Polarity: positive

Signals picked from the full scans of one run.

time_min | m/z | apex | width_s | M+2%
0.61 | 135.948 | 1.1e1 | 4 | -
0.62 | 258.900 | 9.1e0 | 4 | -
0.63 | 102.098 | 1.4e1 | 5 | -
0.63 | 155.009 | 2.9e1 | 29 | -
0.63 | 130.973 | 2.0e1 | 3 | -
0.65 | 142.975 | 1.4e1 | 4 | -
0.68 | 112.118 | 1.1e1 | 3 | -
0.68 | 146.168 | 3.7e1 | 5 | -
0.70 | 497.920 | 5.9e1 | 4 | -
0.70 | 445.849 | 4.1e1 | 4 | -
0.70 | 783.842 | 3.9e1 | 3 | -
0.70 | 301.911 | 3.8e1 | 3 | -
0.70 | 152.045 | 3.2e1 | 4 | -
0.70 | 105.008 | 3.0e1 | 5 | -
0.71 | 582.911 | 5.0e1 | 3 | -
0.71 | 871.834 | 4.6e1 | 4 | -
0.71 | 726.881 | 4.6e1 | 3 | -
0.71 | 753.879 | 4.4e1 | 3 | -
0.71 | 843.837 | 3.1e1 | 3 | -
0.71 | 957.800 | 2.5e1 | 3 | -
0.71 | 153.038 | 2.5e1 | 3 | -
0.71 | 983.827 | 2.4e1 | 3 | -
0.71 | 815.796 | 2.1e1 | 3 | -
0.71 | 839.854 | 1.8e1 | 4 | -
0.71 | 125.044 | 1.4e1 | 4 | -
0.72 | 674.835 | 6.0e1 | 3 | -
0.72 | 556.879 | 6.0e1 | 4 | -
0.72 | 100.027 | 5.2e1 | 4 | -
0.72 | 615.864 | 5.1e1 | 4 | -
0.72 | 327.906 | 4.5e1 | 2 | -
0.72 | 263.944 | 3.7e1 | 4 | -
0.72 | 242.013 | 3.5e1 | 4 | -
0.72 | 110.314 | 3.3e1 | 3 | -
0.72 | 867.848 | 3.0e1 | 4 | -
0.72 | 725.880 | 2.9e1 | 3 | -
0.72 | 697.869 | 2.6e1 | 4 | -
0.72 | 616.857 | 2.5e1 | 4 | -
0.72 | 942.811 | 2.4e1 | 3 | -
0.72 | 828.327 | 1.5e1 | 4 | -
0.73 | 754.869 | 5.7e1 | 3 | -
0.73 | 451.921 | 4.9e1 | 4 | -
0.73 | 899.805 | 3.9e1 | 3 | -
0.73 | 703.801 | 3.8e1 | 4 | -
0.73 | 271.958 | 3.2e1 | 4 | -
0.73 | 698.872 | 3.0e1 | 3 | -
0.73 | 828.815 | 2.9e1 | 3 | -
0.73 | 354.945 | 2.4e1 | 4 | -
0.73 | 1073.785 | 1.1e1 | 4 | -
0.74 | 481.868 | 5.3e1 | 4 | -
0.74 | 443.885 | 5.1e1 | 4 | -
0.74 | 156.020 | 1.8e1 | 3 | -
0.74 | 244.880 | 4.1e1 | 4 | -
0.84 | 116.043 | 3.9e1 | 2 | -
0.84 | 304.159 | 3.1e1 | 4 | -
0.85 | 176.899 | 3.0e1 | 3 | -
0.86 | 285.027 | 2.8e1 | 3 | -
0.87 | 169.066 | 1.7e1 | 2 | -
0.89 | 159.057 | 5.0e1 | 4 | -
0.91 | 1227.389 | 4.2e1 | 4 | -
0.92 | 134.048 | 4.6e1 | 12 | -
0.92 | 448.178 | 4.6e1 | 3 | -
0.92 | 187.116 | 3.6e1 | 4 | -
0.92 | 204.095 | 3.6e1 | 2 | -
0.92 | 157.018 | 2.8e1 | 4 | -
0.92 | 115.044 | 2.8e1 | 4 | -
0.93 | 306.142 | 4.3e1 | 3 | -
0.93 | 432.184 | 4.1e1 | 3 | -
0.93 | 427.111 | 4.1e1 | 4 | -
0.93 | 451.072 | 3.1e1 | 3 | -
0.94 | 133.069 | 4.9e1 | 7 | -
0.94 | 381.559 | 4.6e1 | 3 | -
0.96 | 185.014 | 4.3e1 | 3 | -
0.96 | 843.161 | 3.3e1 | 3 | -
0.96 | 210.947 | 2.5e1 | 11 | -
0.97 | 265.021 | 5.7e1 | 6 | -
0.97 | 607.101 | 4.7e1 | 2 | -
0.97 | 127.047 | 3.7e1 | 4 | -
0.97 | 679.058 | 1.7e1 | 3 | -
0.98 | 416.890 | 2.6e1 | 3 | -
0.98 | 565.058 | 2.6e1 | 3 | -
0.99 | 169.016 | 5.1e1 | 4 | -
1.00 | 278.047 | 2.6e1 | 4 | -
1.00 | 652.932 | 1.8e1 | 7 | -
1.01 | 501.036 | 4.0e1 | 7 | -
1.01 | 215.025 | 1.8e1 | 4 | -
1.02 | 463.079 | 3.4e1 | 7 | -
1.02 | 499.126 | 3.1e1 | 6 | -
1.02 | 509.041 | 2.6e1 | 6 | -
1.02 | 897.088 | 1.8e1 | 3 | -
1.03 | 495.039 | 2.8e1 | 4 | -
1.03 | 514.131 | 1.2e1 | 5 | -
1.04 | 776.116 | 1.9e1 | 4 | -
1.06 | 476.175 | 2.7e1 | 5 | -
1.06 | 210.952 | 2.1e1 | 4 | -
1.06 | 489.204 | 2.0e1 | 4 | -
1.07 | 335.072 | 3.0e1 | 3 | -
1.07 | 738.172 | 2.2e1 | 5 | -
1.07 | 261.055 | 3.3e1 | 5 | -
1.07 | 116.078 | 1.5e1 | 3 | -
1.08 | 264.028 | 3.0e1 | 8 | -
1.08 | 276.129 | 1.3e1 | 2 | -
1.11 | 397.038 | 1.4e1 | 5 | -
1.13 | 219.039 | 9.8e0 | 5 | -
1.15 | 543.129 | 2.2e1 | 4 | -
1.15 | 189.049 | 1.7e1 | 9 | -
1.15 | 175.024 | 1.1e1 | 4 | -
1.17 | 157.018 | 3.5e1 | 12 | -
1.17 | 141.960 | 1.8e1 | 7 | -
1.17 | 490.200 | 1.2e1 | 4 | -
1.17 | 588.085 | 1.0e1 | 3 | -
1.18 | 215.026 | 2.5e1 | 6 | -
1.18 | 174.893 | 1.4e1 | 3 | -
1.20 | 268.957 | 3.0e1 | 4 | -
1.20 | 524.005 | 9.1e0 | 4 | -
1.21 | 230.996 | 4.7e1 | 8 | -
1.23 | 155.011 | 1.1e1 | 4 | -
1.23 | 110.014 | 1.0e1 | 6 | -
1.23 | 113.968 | 1.5e1 | 8 | -
1.23 | 102.098 | 1.0e1 | 5 | -
1.23 | 128.962 | 9.5e0 | 4 | -
1.24 | 111.012 | 2.0e1 | 10 | -
1.24 | 426.028 | 1.5e1 | 4 | -
1.26 | 139.009 | 3.3e1 | 8 | -
1.26 | 127.043 | 2.1e1 | 10 | -
1.27 | 157.019 | 3.5e1 | 5 | -
1.27 | 215.023 | 2.2e1 | 7 | -
1.27 | 363.001 | 1.6e1 | 5 | -
1.28 | 120.081 | 9.9e0 | 3 | -
1.28 | 159.052 | 9.1e0 | 5 | -
1.30 | 451.997 | 1.4e1 | 3 | -
1.31 | 171.030 | 1.0e1 | 3 | -
1.32 | 115.045 | 2.4e1 | 13 | -
1.33 | 161.099 | 4.6e1 | 2 | -
1.33 | 152.064 | 4.2e1 | 5 | -
1.33 | 189.046 | 3.4e1 | 4 | -
1.33 | 101.025 | 1.0e1 | 4 | -
1.33 | 229.988 | 1.0e1 | 4 | -
1.33 | 276.131 | 1.0e1 | 7 | -
1.33 | 116.042 | 9.1e0 | 6 | -
1.34 | 136.067 | 4.6e1 | 3 | -
1.34 | 185.014 | 6.1e1 | 3 | -
1.34 | 129.025 | 4.4e1 | 5 | -
1.35 | 157.021 | 3.1e1 | 3 | -
1.35 | 175.029 | 1.2e1 | 4 | -
1.36 | 230.998 | 3.8e1 | 3 | -
1.36 | 263.962 | 1.5e1 | 4 | -
1.38 | 113.967 | 2.0e1 | 6 | -
1.38 | 147.083 | 1.6e1 | 6 | -
1.38 | 147.035 | 1.2e1 | 5 | -
1.39 | 134.050 | 1.9e1 | 12 | -
1.39 | 116.073 | 1.0e1 | 2 | -
1.40 | 277.041 | 5.2e1 | 12 | -
1.40 | 465.997 | 1.1e1 | 4 | -
1.40 | 102.058 | 1.1e1 | 7 | -
1.40 | 455.009 | 1.1e1 | 7 | -
1.40 | 138.060 | 9.1e0 | 10 | -
1.41 | 123.051 | 4.7e1 | 13 | -
1.41 | 365.116 | 2.1e1 | 6 | -
1.42 | 141.965 | 3.2e1 | 15 | -
1.44 | 104.059 | 3.5e1 | 6 | -
1.45 | 120.072 | 9.1e0 | 3 | -
1.46 | 118.093 | 2.3e1 | 3 | -
1.47 | 115.041 | 1.7e1 | 7 | -
1.47 | 127.046 | 1.3e1 | 4 | -
1.48 | 125.030 | 5.1e1 | 6 | -
1.49 | 405.993 | 3.7e1 | 4 | -
1.49 | 187.030 | 3.2e1 | 4 | -
1.49 | 170.026 | 2.7e1 | 5 | -
1.49 | 281.062 | 9.6e0 | 4 | -
1.50 | 141.022 | 5.7e1 | 5 | -
1.50 | 148.065 | 4.7e1 | 6 | -
1.50 | 450.984 | 4.4e1 | 5 | -
1.50 | 244.003 | 2.9e1 | 2 | -
1.51 | 247.135 | 3.9e1 | 3 | -
1.51 | 431.948 | 1.6e1 | 6 | -
1.51 | 187.116 | 2.1e1 | 6 | -
1.52 | 407.042 | 5.9e1 | 4 | -
1.52 | 147.035 | 5.7e1 | 4 | -
1.53 | 175.031 | 5.3e1 | 5 | -
1.53 | 409.038 | 3.9e1 | 4 | -
1.53 | 248.040 | 3.1e1 | 4 | -
1.53 | 314.985 | 2.0e1 | 4 | -
1.53 | 147.082 | 2.0e1 | 5 | -
1.53 | 102.096 | 1.5e1 | 14 | -
1.54 | 406.157 | 3.7e1 | 4 | -
1.54 | 143.961 | 9.1e0 | 9 | -
1.55 | 289.984 | 9.1e0 | 4 | -
1.56 | 673.187 | 5.8e1 | 4 | -
1.56 | 153.046 | 2.1e1 | 8 | -
1.56 | 229.163 | 6.0e1 | 4 | -
1.56 | 256.139 | 2.5e1 | 4 | -
1.56 | 346.129 | 1.8e1 | 4 | -
1.59 | 128.956 | 1.3e1 | 8 | -
1.60 | 148.066 | 3.2e1 | 10 | -
1.61 | 228.976 | 2.6e1 | 5 | -
1.61 | 524.220 | 1.4e1 | 3 | -
1.62 | 130.971 | 1.4e1 | 6 | -
1.62 | 396.051 | 1.4e1 | 9 | -
1.62 | 158.971 | 2.2e1 | 3 | -
1.63 | 276.005 | 9.1e0 | 5 | -
